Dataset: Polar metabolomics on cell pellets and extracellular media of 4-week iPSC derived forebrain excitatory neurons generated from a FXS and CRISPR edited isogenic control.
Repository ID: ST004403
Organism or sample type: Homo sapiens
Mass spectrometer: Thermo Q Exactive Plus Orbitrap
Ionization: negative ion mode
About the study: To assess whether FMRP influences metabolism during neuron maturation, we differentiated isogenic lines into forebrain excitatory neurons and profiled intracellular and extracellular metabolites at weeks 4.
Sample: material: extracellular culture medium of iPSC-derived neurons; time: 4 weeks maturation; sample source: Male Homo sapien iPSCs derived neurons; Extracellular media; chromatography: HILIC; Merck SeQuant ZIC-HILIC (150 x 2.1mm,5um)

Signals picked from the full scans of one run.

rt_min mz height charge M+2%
16.29 164.065 2.9e5 - -
16.29 209.068 2.9e5 - -
16.29 190.081 2.4e5 - -
16.29 134.054 2.0e5 - -
16.29 251.105 2.0e5 1 -
16.29 245.105 1.2e5 - -
16.29 309.122 1.1e5 - -
16.29 253.121 1.1e5 - -
16.29 263.105 1.0e5 - -
16.29 225.063 9.9e4 - -
16.29 259.084 9.3e4 - -
16.29 241.074 8.7e4 - -
16.32 271.095 3.7e5 - -
16.32 231.100 2.5e5 - -
16.32 254.105 2.4e5 - -
16.32 223.083 2.3e5 - -
16.32 266.116 2.0e5 - -
16.32 281.116 2.0e5 - -
16.32 270.100 1.9e5 - -
16.32 244.120 1.8e5 - -
16.32 247.084 1.8e5 - -
16.32 247.095 1.7e5 - -
16.32 245.068 1.7e5 - -
16.32 274.095 1.6e5 - -
16.32 236.079 1.6e5 - -
16.32 261.111 1.6e5 - -
16.32 233.079 1.5e5 - -
16.32 243.089 1.5e5 - -
16.32 284.127 1.5e5 - -
16.32 249.099 1.4e5 - -
16.32 250.085 1.4e5 - -
16.32 242.080 1.3e5 - -
16.32 268.084 1.3e5 - -
16.32 276.110 1.3e5 - -
16.32 301.106 1.3e5 - -
16.32 271.132 1.3e5 - -
16.32 254.080 1.3e5 - -
16.32 300.122 1.3e5 - -
16.32 286.095 1.3e5 - -
16.32 284.091 1.3e5 - -
16.32 256.121 1.2e5 - -
16.37 244.906 1.4e5 - -
16.37 117.055 1.1e5 - -
16.39 266.116 1.2e5 - -
16.41 227.069 3.0e5 - -
16.41 227.105 2.9e5 - -
16.41 267.100 2.7e5 - -
16.41 256.084 2.5e5 - -
16.41 238.073 1.9e5 - -
16.41 274.095 1.7e5 - -
16.41 235.084 1.7e5 - -
16.41 223.083 1.7e5 - -
16.41 297.111 1.6e5 - -
16.41 279.100 1.4e5 - -
16.41 252.089 1.4e5 - -
16.41 235.074 1.4e5 - -
16.41 250.085 1.3e5 - -
16.41 248.115 1.2e5 - -
16.41 212.075 1.2e5 - -
16.41 236.079 1.2e5 - -
16.41 261.111 1.2e5 - -
16.41 232.120 1.1e5 - -
16.41 246.063 1.0e5 - -
16.41 268.121 1.0e5 - -
16.41 292.096 9.9e4 - -
16.41 299.127 9.8e4 - -
16.41 110.071 9.6e4 - -
16.41 272.080 9.6e4 - -
16.41 272.116 9.5e4 - -
16.41 283.132 9.1e4 - -
16.41 142.061 9.0e4 - -
16.41 233.079 8.9e4 - -
16.41 266.080 8.9e4 - -
16.41 222.100 8.7e4 - -
16.42 313.106 5.5e4 - -
16.44 339.133 8.0e4 - -
16.44 224.068 7.1e4 - -
16.46 229.073 2.6e5 - -
16.46 285.111 2.3e5 - -
16.46 282.111 2.3e5 - -
16.46 239.069 2.1e5 - -
16.46 222.078 1.7e5 - -
16.46 262.095 1.7e5 - -
16.46 270.100 1.6e5 - -
16.46 269.080 1.5e5 - -
16.46 260.116 1.4e5 - -
16.46 306.111 1.3e5 - -
16.46 234.063 1.3e5 - -
16.46 301.106 1.2e5 - -
16.46 247.095 1.1e5 - -
16.46 244.120 1.1e5 - -
16.46 227.057 1.1e5 - -
16.46 289.106 1.1e5 - -
16.46 254.080 1.0e5 - -
16.46 287.127 1.0e5 - -
16.46 245.105 9.6e4 - -
16.46 338.138 9.3e4 - -
16.46 225.078 9.3e4 - -
16.46 314.138 9.2e4 - -
16.46 284.127 9.1e4 - -
16.46 271.132 9.1e4 - -
16.46 320.127 9.0e4 - -
16.46 242.080 8.8e4 - -
16.46 321.122 8.8e4 - -
16.46 277.106 8.7e4 - -
16.46 238.094 8.6e4 - -
16.46 249.100 8.5e4 - -
16.46 229.109 8.4e4 - -
16.46 300.122 8.4e4 - -
